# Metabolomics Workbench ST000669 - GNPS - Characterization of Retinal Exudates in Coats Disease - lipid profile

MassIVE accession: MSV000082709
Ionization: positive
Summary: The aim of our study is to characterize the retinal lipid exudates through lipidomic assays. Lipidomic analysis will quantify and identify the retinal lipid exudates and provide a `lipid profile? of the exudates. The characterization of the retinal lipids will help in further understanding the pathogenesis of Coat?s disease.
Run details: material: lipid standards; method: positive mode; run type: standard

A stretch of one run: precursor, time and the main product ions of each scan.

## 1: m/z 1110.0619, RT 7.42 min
558.509: 5
558.543: 52
601.497: 3
699.506: 3
742.498: 3
742.532: 31
1110.059: 100

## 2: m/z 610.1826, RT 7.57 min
147.065: 2
221.083: 11
266.998: 11
281.050: 11
355.069: 57
400.983: 7
415.037: 5
489.053: 3
610.181: 100

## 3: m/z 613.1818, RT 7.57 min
221.086: 3
222.086: 3
223.081: 3
266.999: 2
268.995: 3
281.048: 2
282.049: 3
283.048: 4
355.066: 7
356.072: 13
357.069: 17
358.067: 16
403.983: 3
613.180: 100

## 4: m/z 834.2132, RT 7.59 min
221.083: 12
355.071: 13
400.992: 9
489.058: 10
534.971: 31
549.025: 11
623.046: 28
697.067: 10
711.111: 32
727.130: 16
727.153: 9
799.177: 18
817.194: 78
834.215: 100

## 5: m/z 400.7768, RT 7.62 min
86.097: 4
296.957: 5
309.211: 100
327.224: 17
400.779: 34

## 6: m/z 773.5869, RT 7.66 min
184.073: 17
492.341: 4
601.510: 6
725.504: 9
762.598: 100
773.588: 24

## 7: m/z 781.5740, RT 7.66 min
118.124: 1
492.344: 24
579.504: 1
579.539: 4
646.449: 5
741.464: 1
781.573: 100

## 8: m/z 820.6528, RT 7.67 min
184.073: 15
762.596: 100
820.653: 19

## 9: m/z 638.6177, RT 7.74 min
59.064: 13
59.085: 1
222.902: 1
227.180: 2
282.273: 2
338.974: 1
414.250: 2
414.277: 2
561.457: 5
562.542: 2
603.517: 8
603.590: 1
620.593: 6
638.617: 100

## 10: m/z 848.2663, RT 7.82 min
223.063: 3
266.999: 4
281.052: 10
297.083: 3
341.016: 11
355.070: 32
371.101: 34
415.036: 2
429.090: 13
445.120: 20
503.106: 3
519.136: 5
593.153: 2
848.270: 100

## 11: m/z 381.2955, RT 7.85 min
88.118: 1
103.132: 1
172.940: 2
218.978: 1
260.958: 13
278.967: 2
320.955: 3
320.996: 3
321.180: 1
338.982: 3
364.308: 2
381.296: 100

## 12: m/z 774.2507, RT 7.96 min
184.073: 14
221.084: 25
341.018: 10
355.071: 14
400.984: 18
475.004: 18
489.054: 18
563.071: 21
651.144: 73
667.174: 100
757.225: 20
762.599: 31
763.601: 32
774.252: 29

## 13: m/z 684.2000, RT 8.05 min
147.065: 2
207.032: 4
221.084: 9
266.999: 4
281.052: 6
295.104: 2
341.018: 29
355.071: 21
359.029: 3
400.985: 4
429.089: 48
684.201: 100

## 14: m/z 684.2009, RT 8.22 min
147.065: 1
207.032: 3
221.084: 5
266.999: 2
281.051: 4
295.103: 2
341.018: 20
355.070: 13
359.028: 2
400.983: 2
429.088: 32
684.201: 100

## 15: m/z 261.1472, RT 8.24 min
54.990: 13
98.975: 100
99.978: 28
116.982: 9
140.000: 38
141.004: 22
141.036: 11
158.995: 42
159.030: 20
160.002: 29
160.035: 25
200.018: 9
201.022: 14
201.059: 18

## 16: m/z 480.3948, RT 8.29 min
88.113: 100
89.116: 45
90.121: 9
372.965: 16
480.398: 62

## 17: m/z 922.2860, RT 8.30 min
267.003: 2
281.049: 5
297.076: 2
341.016: 7
355.069: 25
359.028: 2
371.100: 34
429.087: 12
445.121: 22
503.109: 3
519.142: 6
741.180: 3
815.203: 3
922.285: 100

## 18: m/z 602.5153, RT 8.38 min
88.113: 100
212.116: 70
602.523: 61

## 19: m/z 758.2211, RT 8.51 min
147.065: 3
207.032: 2
221.084: 5
266.999: 1
281.051: 24
295.103: 2
299.060: 3
326.966: 2
341.018: 12
355.070: 9
415.037: 9
429.088: 14
503.106: 19
758.217: 100

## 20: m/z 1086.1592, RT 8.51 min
221.083: 6
608.986: 3
668.958: 3
742.974: 6
788.890: 4
802.947: 4
831.056: 3
876.955: 14
890.984: 2
891.024: 5
965.031: 39
1053.099: 60
1069.125: 38
1086.156: 100

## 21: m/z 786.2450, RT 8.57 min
208.003: 4
726.496: 8
727.518: 2
786.250: 100

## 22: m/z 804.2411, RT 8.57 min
59.063: 9
60.066: 2
413.269: 16
414.274: 18
744.474: 2
804.242: 100

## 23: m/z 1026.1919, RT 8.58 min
221.083: 4
534.964: 2
594.938: 3
608.985: 3
683.009: 3
728.918: 6
742.976: 8
816.991: 14
831.047: 5
905.060: 33
993.133: 39
1009.166: 10
1026.192: 100

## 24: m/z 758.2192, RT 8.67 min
147.066: 2
207.032: 1
221.084: 4
281.051: 18
295.103: 1
299.061: 2
326.966: 2
341.018: 8
355.070: 6
359.029: 1
415.037: 6
429.088: 10
503.106: 15
758.219: 100

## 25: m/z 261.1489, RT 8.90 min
98.976: 100
99.979: 22
140.001: 22
141.004: 14
141.039: 6
158.994: 36
159.032: 25
159.999: 41
160.035: 27
177.046: 6
201.027: 11
201.062: 7
220.065: 7
242.948: 8

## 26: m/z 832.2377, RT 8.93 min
221.084: 6
266.999: 2
281.051: 10
341.018: 4
355.070: 31
400.985: 1
415.036: 4
429.089: 5
503.107: 5
577.127: 2
832.238: 100

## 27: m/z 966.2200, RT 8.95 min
221.084: 7
534.968: 4
549.022: 3
594.932: 4
608.993: 3
623.035: 3
668.956: 6
683.007: 8
757.021: 13
771.075: 7
845.098: 21
933.167: 35
949.196: 21
966.222: 100

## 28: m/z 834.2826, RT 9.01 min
221.084: 25
281.051: 39
282.052: 16
283.049: 18
341.018: 13
355.070: 100
356.071: 54
357.068: 78
417.034: 11
429.087: 13
431.086: 17
505.105: 20
579.124: 11
817.209: 10

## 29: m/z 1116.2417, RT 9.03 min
221.084: 5
608.985: 3
683.004: 4
728.919: 4
742.975: 8
816.992: 15
831.038: 8
905.060: 45
993.130: 67
1009.161: 86
1081.198: 6
1099.215: 16
1116.233: 100

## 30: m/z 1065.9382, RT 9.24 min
149.023: 14
167.033: 4
279.158: 7
360.353: 4
391.284: 100
408.311: 4
640.626: 71
675.662: 29
1065.934: 25

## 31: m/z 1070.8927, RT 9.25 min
413.266: 99
680.620: 100
1070.894: 81

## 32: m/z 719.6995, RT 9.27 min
59.063: 100
60.067: 15
184.073: 25
185.065: 12
281.282: 24
360.353: 4
640.648: 11
641.623: 59
642.639: 11
684.638: 17

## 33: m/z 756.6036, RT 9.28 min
337.243: 21
355.253: 5
397.294: 3
696.585: 38
714.594: 2
756.603: 100

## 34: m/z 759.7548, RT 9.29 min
102.129: 100
337.240: 25
339.250: 6
355.249: 6
696.594: 18
697.593: 8
699.593: 15
759.747: 64

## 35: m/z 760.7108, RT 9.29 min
102.129: 100
103.089: 14
103.133: 20
338.246: 11
341.224: 8
678.600: 5
697.598: 22
700.585: 17
758.312: 4

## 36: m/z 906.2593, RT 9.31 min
207.032: 2
221.084: 9
266.999: 2
281.051: 11
295.104: 4
341.018: 12
355.070: 31
400.984: 2
415.037: 3
429.088: 43
503.106: 5
651.140: 2
889.229: 4
906.253: 100

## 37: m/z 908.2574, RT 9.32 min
221.084: 5
281.051: 5
283.049: 2
341.018: 5
342.018: 3
343.016: 3
355.070: 13
356.070: 7
357.068: 9
429.088: 16
430.089: 10
431.087: 15
891.228: 3
908.251: 100

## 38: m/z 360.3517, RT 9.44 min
77.039: 4
105.034: 14
163.074: 66
214.950: 4
240.989: 3
343.158: 9
360.351: 100

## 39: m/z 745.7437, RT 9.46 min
88.113: 85
745.741: 100

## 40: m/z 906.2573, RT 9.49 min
207.033: 1
221.084: 4
266.999: 1
281.051: 5
295.103: 2
341.018: 6
355.070: 16
415.038: 2
429.089: 23
503.107: 2
889.226: 2
906.257: 100

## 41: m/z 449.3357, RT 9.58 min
59.062: 89
449.340: 100

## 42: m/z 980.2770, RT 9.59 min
147.065: 2
207.031: 2
221.083: 8
281.050: 17
295.102: 4
299.060: 2
341.017: 8
355.069: 20
369.121: 3
415.035: 5
429.087: 29
503.106: 25
963.247: 5
980.269: 100

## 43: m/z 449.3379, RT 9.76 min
59.063: 100
449.341: 67

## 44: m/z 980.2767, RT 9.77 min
207.032: 1
221.083: 4
281.051: 9
295.104: 2
299.061: 1
341.018: 4
355.070: 10
369.123: 1
415.037: 2
429.088: 15
503.108: 12
963.253: 2
963.729: 2
980.275: 100

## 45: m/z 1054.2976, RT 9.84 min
207.032: 2
221.084: 8
281.051: 13
295.103: 4
299.061: 2
341.018: 6
355.070: 28
369.122: 3
415.036: 4
429.089: 18
503.107: 16
577.126: 5
1037.269: 6
1054.291: 100

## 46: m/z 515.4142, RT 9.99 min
88.113: 20
89.006: 5
89.114: 6
125.106: 10
143.016: 34
149.025: 3
161.025: 3
329.214: 40
350.988: 5
394.963: 4
455.146: 4
455.223: 33
498.236: 10
515.412: 100

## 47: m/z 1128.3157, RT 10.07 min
207.032: 2
221.084: 7
281.051: 9
295.103: 4
341.018: 5
355.070: 21
369.123: 3
415.037: 3
429.088: 23
503.108: 10
577.126: 3
651.143: 2
1111.288: 7
1128.309: 100

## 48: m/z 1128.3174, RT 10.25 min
207.032: 1
221.084: 4
281.051: 5
295.103: 2
341.018: 3
355.070: 13
369.122: 1
415.037: 1
429.089: 14
503.107: 5
577.125: 1
651.145: 1
1111.287: 3
1128.314: 100

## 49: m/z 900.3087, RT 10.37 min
594.847: 2
595.850: 26
596.856: 27
597.861: 8
598.864: 1
611.878: 13
612.886: 13
613.891: 4
900.312: 100

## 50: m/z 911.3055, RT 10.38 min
605.842: 1
606.847: 19
607.851: 24
608.859: 19
609.866: 16
610.872: 13
611.879: 10
612.884: 5
613.888: 2
911.306: 100

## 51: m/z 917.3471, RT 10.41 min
611.877: 21
612.880: 100
613.887: 77
614.893: 13
917.336: 90

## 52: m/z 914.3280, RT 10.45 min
608.856: 4
609.865: 43
610.871: 49
611.877: 36
612.882: 21
613.889: 9
914.322: 100

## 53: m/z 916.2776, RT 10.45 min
610.871: 14
611.875: 100
612.882: 95
613.888: 46
614.892: 6

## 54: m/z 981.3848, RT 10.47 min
88.113: 14
281.053: 12
355.067: 18
356.066: 5
430.083: 8
504.107: 12
922.240: 7
922.295: 75
923.288: 36
923.322: 12
963.729: 6
964.675: 12
964.726: 43
981.376: 100

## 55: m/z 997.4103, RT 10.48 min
100.112: 2
102.129: 20
612.873: 12
612.900: 3
613.868: 3
668.840: 1
997.403: 100

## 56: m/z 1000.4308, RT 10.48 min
100.110: 1
102.129: 15
103.133: 1
612.868: 1
613.869: 3
613.912: 2
614.884: 4
615.907: 1
670.843: 2
918.212: 1
918.255: 4
918.298: 4
982.695: 1
1000.419: 100

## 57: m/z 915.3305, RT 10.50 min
609.865: 5
610.871: 49
611.878: 51
612.884: 32
613.890: 12
915.328: 100

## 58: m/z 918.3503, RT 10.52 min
612.884: 20
613.888: 100
614.896: 20
918.344: 97

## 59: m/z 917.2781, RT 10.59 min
611.880: 12
612.883: 100
613.891: 66
614.895: 7

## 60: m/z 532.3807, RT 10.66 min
143.016: 36
329.214: 40
515.411: 100
532.383: 30
